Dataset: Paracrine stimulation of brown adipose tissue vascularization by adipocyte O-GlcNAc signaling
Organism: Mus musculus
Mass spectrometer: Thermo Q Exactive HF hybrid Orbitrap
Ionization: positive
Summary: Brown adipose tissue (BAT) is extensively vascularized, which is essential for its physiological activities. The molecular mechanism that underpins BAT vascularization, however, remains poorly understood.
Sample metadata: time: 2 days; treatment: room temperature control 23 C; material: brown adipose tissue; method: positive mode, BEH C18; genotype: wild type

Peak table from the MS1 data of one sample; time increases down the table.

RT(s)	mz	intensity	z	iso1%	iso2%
588	298.274	5.1e6	1	19	-
588	339.162	4.1e6	1	18	12
588	172.133	3.6e6	1	10	-
588	615.406	2.5e6	1	41	-
588	338.342	2.4e6	-	-	-
588	245.226	2.3e6	1	18	-
588	395.256	1.9e6	-	-	-
588	95.086	1.2e6	-	-	-
588	111.117	1.2e6	-	-	-
588	583.458	1.1e6	1	39	-
588	614.410	1.1e6	-	-	-
588	179.143	1.0e6	-	-	-
588	225.185	9.5e5	-	-	-
588	199.169	9.4e5	-	-	-
588	561.488	9.0e5	-	-	-
588	351.221	9.0e5	-	-	-
588	94.819	8.7e5	-	-	-
588	97.101	8.2e5	-	-	-
588	185.154	8.1e5	-	-	-
588	197.154	8.0e5	-	-	-
588	207.175	7.7e5	-	-	-
588	170.118	7.7e5	-	-	-
588	284.295	7.4e5	-	-	-
588	155.107	7.4e5	-	-	-
588	279.232	7.2e5	-	-	-
588	605.452	6.7e5	-	-	-
588	171.138	6.6e5	-	-	-
588	183.138	6.5e5	-	-	-
588	94.820	6.0e5	-	-	-
588	165.128	5.9e5	-	-	-
588	167.143	5.4e5	-	-	-
588	125.133	4.8e5	-	-	-
588	157.122	4.8e5	-	-	-
588	297.242	4.6e5	-	-	-
588	83.086	4.5e5	-	-	-
588	169.122	4.5e5	-	-	-
588	181.159	4.5e5	-	-	-
588	147.117	4.2e5	-	-	-
588	139.112	4.1e5	-	-	-
588	239.201	4.0e5	-	-	-
588	151.112	3.6e5	-	-	-
588	97.065	3.4e5	-	-	-
588	125.096	3.3e5	-	-	-
588	70.311	3.1e5	-	-	-
588	105.070	2.9e5	-	-	-
589	308.295	4.4e6	1	25	-
589	211.169	2.7e6	1	17	-
589	175.148	1.4e6	-	-	-
589	297.279	6.7e5	-	-	-
589	153.128	4.7e5	-	-	-
589	452.314	3.7e5	-	-	-
589	137.096	3.6e5	-	-	-
589	129.091	3.5e5	-	-	-
589	133.101	3.4e5	-	-	-
589	295.263	3.4e5	-	-	-
589	136.062	3.0e5	-	-	-
590	421.783	5.1e6	2	53	-
590	270.279	4.7e6	1	21	-
590	330.277	2.0e6	1	16	18
590	530.380	1.7e6	1	28	-
590	226.180	1.6e6	1	14	-
590	292.261	1.6e6	-	-	-
590	244.191	1.6e6	-	-	-
590	323.258	1.4e6	-	-	-
590	250.178	1.3e6	-	-	-
590	413.794	1.1e6	2	51	-
590	429.271	1.0e6	-	-	-
590	243.196	6.7e5	-	-	-
590	210.185	3.9e5	-	-	-
590	290.668	3.1e5	-	-	-
590	128.071	3.0e5	-	-	-
590	362.191	2.9e5	-	-	-
590	543.346	2.7e6	-	-	-
590	104.107	2.6e6	-	-	-
590	562.327	2.1e6	-	-	-
590	429.769	1.8e6	2	45	-
590	131.091	1.2e6	-	-	-
590	551.332	1.1e6	-	-	-
590	136.587	9.3e5	-	-	-
590	131.093	8.2e5	-	-	-
590	289.649	7.9e5	2	24	-
590	136.588	6.4e5	-	-	-
590	205.086	4.3e5	-	-	-
591	446.791	7.6e5	-	-	-
591	385.182	1.8e6	1	22	42
591	504.307	1.7e6	1	26	-
591	369.210	1.3e6	-	-	-
591	281.663	1.0e6	2	28	-
591	375.227	6.2e5	-	-	-
591	369.219	5.2e5	-	-	-
591	384.186	5.0e5	-	-	-
591	406.329	3.5e5	-	-	-
592	241.177	6.3e5	-	-	-
592	572.369	4.3e5	-	-	-
592	260.639	3.9e5	-	-	-
592	400.759	3.4e5	2	81	-
592	323.167	8.6e5	-	-	-
592	550.388	7.2e5	-	-	-
592	432.278	5.9e5	-	-	-
592	322.170	4.4e5	-	-	-
592	318.277	4.1e5	-	-	-
592	269.247	3.8e5	-	-	-
592	323.243	3.7e5	-	-	-
593	307.194	1.3e6	-	-	-
593	296.295	8.8e5	1	26	-
593	98.961	8.4e5	-	-	-
593	116.972	5.8e5	-	-	-
593	355.193	3.9e5	-	-	-
593	325.167	3.0e5	-	-	-
593	242.212	4.7e6	1	18	-
593	250.178	2.2e6	1	14	-
593	431.384	7.8e5	-	-	-
593	793.628	5.5e5	-	-	-
593	198.186	5.2e5	-	-	-
593	508.341	4.4e5	-	-	-
593	362.303	4.3e5	-	-	-
593	139.963	3.3e5	-	-	-
593	222.183	3.2e5	-	-	-
593	220.167	3.2e5	-	-	-
594	221.175	9.9e5	-	-	-
594	647.570	9.2e5	-	-	-
594	424.283	7.2e5	1	25	-
594	625.588	4.7e5	-	-	-
594	161.970	4.3e5	-	-	-
594	305.245	3.0e5	-	-	-
594	324.290	2.3e6	1	19	-
594	360.185	1.5e6	1	19	60
594	367.282	1.3e6	-	-	-
594	118.979	8.0e5	-	-	-
594	127.979	7.8e5	-	-	-
594	159.969	7.2e5	-	-	-
594	385.183	6.0e5	-	-	-
594	120.980	4.1e5	-	-	-
594	145.047	2.9e5	-	-	-
595	361.182	5.1e6	1	18	34
595	345.210	4.6e6	1	20	-
595	133.035	1.9e6	1	14	17
595	329.233	1.9e6	1	21	13
595	351.227	1.2e6	1	25	-
595	175.985	1.1e6	-	-	-
595	173.985	1.1e6	-	-	-
595	145.955	8.1e5	-	-	-
595	166.985	7.7e5	-	-	-
595	365.178	6.9e5	-	-	-
595	163.988	5.7e5	-	-	-
595	129.980	4.2e5	-	-	-
595	177.981	4.1e5	-	-	-
596	134.959	1.1e6	-	-	-
596	337.271	6.7e5	-	-	-
596	168.981	3.7e5	-	-	-
596	172.988	2.9e5	-	-	-
596	132.958	3.6e6	-	-	-
596	131.962	2.2e6	-	-	-
596	101.009	2.2e6	1	14	16
596	161.012	2.0e6	-	-	-
596	140.962	1.7e6	-	-	-
596	119.019	1.0e6	-	-	-
596	164.985	9.8e5	-	-	-
596	97.969	9.1e5	-	-	-
596	150.969	7.9e5	-	-	-
596	149.012	7.8e5	-	-	-
596	176.985	7.4e5	-	-	-
596	134.997	7.0e5	-	-	-
596	125.986	7.0e5	-	-	-
596	177.007	5.3e5	-	-	-
596	113.964	4.7e5	-	-	-
596	178.985	4.5e5	-	-	-
596	149.972	4.5e5	-	-	-
596	136.954	3.9e5	-	-	-
596	144.981	3.8e5	-	-	-
596	106.964	3.7e5	-	-	-
596	145.035	3.5e5	-	-	-
596	192.980	3.4e5	-	-	-
596	104.963	3.3e5	-	-	-
596	184.986	3.2e5	-	-	-
596	100.957	3.2e5	-	-	-
596	102.970	3.1e5	-	-	-
596	175.988	3.1e5	-	-	-
597	334.310	1.0e6	1	23	-
597	130.988	9.1e5	-	-	-
597	379.261	4.3e6	1	23	-
597	374.305	2.7e6	1	25	-
597	357.279	2.3e6	-	-	-
597	356.292	1.2e6	1	20	-
597	325.211	1.0e6	-	-	-
597	328.321	7.4e5	-	-	-
598	466.329	4.1e6	1	26	-
598	278.245	4.1e6	1	18	-
598	301.211	2.3e6	-	-	-
598	311.167	2.1e6	1	19	53
598	256.040	1.3e6	1	12	-
598	457.256	7.4e5	-	-	-
598	90.977	6.6e5	-	-	-
598	435.274	5.5e5	-	-	-
598	203.032	4.4e5	-	-	-
598	315.162	4.2e5	-	-	-
598	311.243	3.3e5	-	-	-
598	156.100	3.0e5	-	-	-
598	327.221	3.7e6	1	18	-
598	343.193	3.6e6	1	16	23
598	352.193	2.5e6	1	17	33
598	313.205	2.1e6	1	19	-
598	551.436	1.8e6	1	29	-
598	343.269	1.4e6	1	22	-
598	342.196	1.3e6	-	-	-
598	266.173	1.3e6	1	14	-
598	310.170	1.2e6	-	-	-
598	341.200	8.9e5	-	-	-
598	140.068	7.9e5	-	-	-
598	384.219	7.1e5	-	-	-
598	351.196	6.7e5	-	-	-
598	321.242	6.4e5	-	-	-
598	329.177	6.1e5	-	-	-
598	375.219	6.1e5	-	-	-
598	538.388	6.1e5	-	-	-
598	560.369	5.9e5	-	-	-
598	361.280	5.4e5	-	-	-
598	386.220	5.1e5	-	-	-
598	375.295	4.5e5	-	-	-
598	374.264	4.3e5	-	-	-
598	361.327	4.2e5	-	-	-
598	336.221	3.5e5	-	-	-
598	329.253	3.5e5	-	-	-
598	347.189	3.5e5	-	-	-
598	356.189	3.3e5	-	-	-
599	567.583	3.5e6	-	-	-
599	589.565	2.7e6	-	-	-
599	322.250	2.0e6	1	16	-
599	290.303	1.5e6	-	-	-
599	71.072	1.5e6	-	-	-
599	71.073	1.1e6	-	-	-
599	339.287	1.0e6	-	-	-
599	240.157	9.2e5	-	-	-
599	76.076	9.0e5	-	-	-
599	565.567	8.9e5	1	38	-
599	587.549	8.7e5	-	-	-
599	76.568	8.7e5	-	-	-
599	329.352	6.8e5	-	-	-
599	76.569	6.2e5	-	-	-
599	455.334	5.9e5	-	-	-
599	155.107	4.5e5	-	-	-
599	271.263	4.4e5	-	-	-
599	253.141	4.4e5	-	-	-
599	368.247	3.4e5	-	-	-
600	341.305	5.1e6	1	23	-
600	347.125	1.9e6	1	21	-
600	301.141	1.8e6	1	22	-
600	296.219	1.2e6	1	20	-
600	194.115	6.5e5	-	-	-
600	267.157	4.7e5	-	-	-
600	163.039	3.9e5	-	-	-
600	245.175	3.2e5	-	-	-
600	365.136	3.1e5	-	-	-
600	302.245	3.7e6	1	20	-
600	352.246	3.1e6	-	-	-
600	279.102	2.3e6	-	-	-
600	360.324	1.9e6	-	-	-
600	210.110	1.8e6	1	11	-
600	273.262	1.0e6	-	-	-
600	288.287	4.3e5	-	-	-
600	280.162	3.9e5	-	-	-
600	300.202	3.8e5	-	-	-
600	163.076	3.0e5	-	-	-
601	327.227	4.8e6	1	20	-
601	337.259	4.7e6	1	17	14
601	336.185	4.5e6	1	16	37
601	353.236	2.2e6	1	27	-
601	100.112	2.2e6	-	-	-
601	333.279	1.8e6	-	-	-
601	305.233	1.1e6	-	-	-
601	186.149	9.4e5	-	-	-
601	335.187	8.0e5	-	-	-
601	387.198	7.1e5	-	-	-
601	220.155	7.0e5	-	-	-
601	296.258	4.9e5	-	-	-
601	377.243	4.5e5	-	-	-
601	439.255	4.0e5	-	-	-
601	234.058	3.9e5	-	-	-
601	362.237	3.1e5	-	-	-
601	189.016	3.0e5	-	-	-
601	619.614	5.1e6	1	42	-
601	603.467	4.6e6	1	39	7
601	348.266	3.4e6	1	21	-
601	106.086	3.2e6	1	5	-
601	369.209	3.2e6	1	24	22
601	380.209	2.9e6	1	21	37
601	316.318	2.5e6	-	-	-
601	339.220	2.5e6	1	23	-
601	355.368	2.4e6	1	20	-
601	378.209	2.1e6	1	21	-
601	293.284	1.5e6	-	-	-
601	619.438	1.4e6	1	43	-
601	83.072	1.4e6	-	-	-
601	367.215	1.3e6	1	27	-
601	341.178	1.1e6	-	-	-
601	83.072	1.0e6	-	-	-
601	368.201	8.3e5	-	-	-
601	365.302	8.1e5	-	-	-
601	368.212	8.0e5	-	-	-
601	618.441	7.3e5	-	-	-
601	377.212	6.6e5	-	-	-
601	630.513	6.1e5	-	-	-
601	148.097	4.6e5	-	-	-
601	587.489	4.1e5	-	-	-
601	178.108	3.9e5	-	-	-
601	130.086	3.6e5	-	-	-
601	364.206	3.0e5	-	-	-
602	265.253	1.9e6	1	20	-
602	77.576	1.8e6	-	-	-
602	641.596	1.8e6	1	38	-
602	355.193	1.3e6	1	21	-
602	591.583	1.1e6	1	47	-
602	311.309	1.1e6	-	-	-
602	375.250	5.4e5	-	-	-
602	370.295	4.2e5	-	-	-
602	247.242	3.3e5	-	-	-
602	588.491	3.2e5	-	-	-
602	128.071	3.1e5	-	-	-
602	397.271	4.9e6	1	26	-
602	305.245	3.6e6	1	21	-
602	345.240	3.6e6	1	19	-
602	391.284	3.4e6	1	31	-
602	690.600	3.1e6	1	42	-
602	149.024	2.4e6	1	10	-
602	413.266	2.2e6	1	27	-
602	365.324	2.1e6	1	26	-
602	95.323	1.7e6	-	-	-
602	95.324	1.1e6	-	-	-
602	325.143	1.1e6	-	-	-
602	300.290	6.3e5	-	-	-
602	695.490	6.1e5	1	37	-
602	239.149	5.7e5	-	-	-
602	353.249	5.5e5	-	-	-
602	318.240	4.9e5	-	-	-
602	662.570	4.9e5	-	-	-
602	449.285	4.3e5	-	-	-
602	388.254	3.8e5	-	-	-
602	308.279	3.6e5	-	-	-
602	95.574	3.6e5	-	-	-
602	226.142	3.0e5	-	-	-
603	739.606	4.2e6	1	45	-
603	267.268	1.6e6	-	-	-
603	393.297	1.1e6	-	-	-
603	224.186	8.4e5	-	-	-
603	371.315	8.2e5	-	-	-
603	679.518	6.9e5	1	47	-
603	404.373	6.0e5	-	-	-
603	388.342	4.6e5	-	-	-
603	285.279	3.7e5	-	-	-
603	313.235	2.9e5	-	-	-
603	443.268	1.0e6	-	-	-
603	378.289	8.6e5	-	-	-
603	158.154	3.5e5	-	-	-
604	256.227	6.4e5	-	-	-
604	459.240	5.3e5	-	-	-
604	237.161	3.9e5	-	-	-
604	199.135	4.9e5	-	-	-
606	358.308	3.9e6	-	-	-
606	347.226	2.2e6	1	21	-
606	363.198	2.0e6	1	20	33
606	353.243	7.0e5	-	-	-
606	362.201	6.1e5	-	-	-
606	331.248	5.1e5	-	-	-
606	309.279	4.2e5	-	-	-
606	331.261	3.4e5	-	-	-
606	489.313	5.1e5	-	-	-
606	351.288	3.7e5	-	-	-
606	376.321	3.2e5	-	-	-
606	511.295	3.0e5	-	-	-
607	319.194	3.0e5	-	-	-
608	132.958	4.9e6	-	-	-
608	131.962	3.4e6	-	-	-
608	161.012	2.9e6	-	-	-
608	317.245	3.3e5	-	-	-
610	335.226	8.0e5	-	-	-
610	436.321	6.7e5	-	-	-
610	351.198	5.0e5	-	-	-
610	209.052	4.0e5	-	-	-
610	324.326	3.1e5	-	-	-
611	134.997	1.1e6	-	-	-
611	125.986	9.1e5	-	-	-
613	298.310	1.5e6	1	19	-
613	320.292	5.4e5	-	-	-
614	184.986	3.8e5	-	-	-
614	161.012	3.8e6	-	-	-
614	357.384	3.4e5	-	-	-
616	334.308	2.9e6	1	21	-
616	169.120	9.3e5	-	-	-
616	329.243	7.8e5	-	-	-
616	369.231	3.4e5	-	-	-
617	323.226	3.1e6	1	17	-
617	355.252	1.5e6	1	19	-
617	371.224	1.2e6	1	21	24
617	339.198	7.3e5	-	-	-
617	380.225	6.3e5	-	-	-
617	338.201	5.5e5	-	-	-
617	370.227	5.4e5	-	-	-
617	371.301	5.2e5	-	-	-
617	341.198	3.9e5	-	-	-
617	341.236	5.1e5	-	-	-
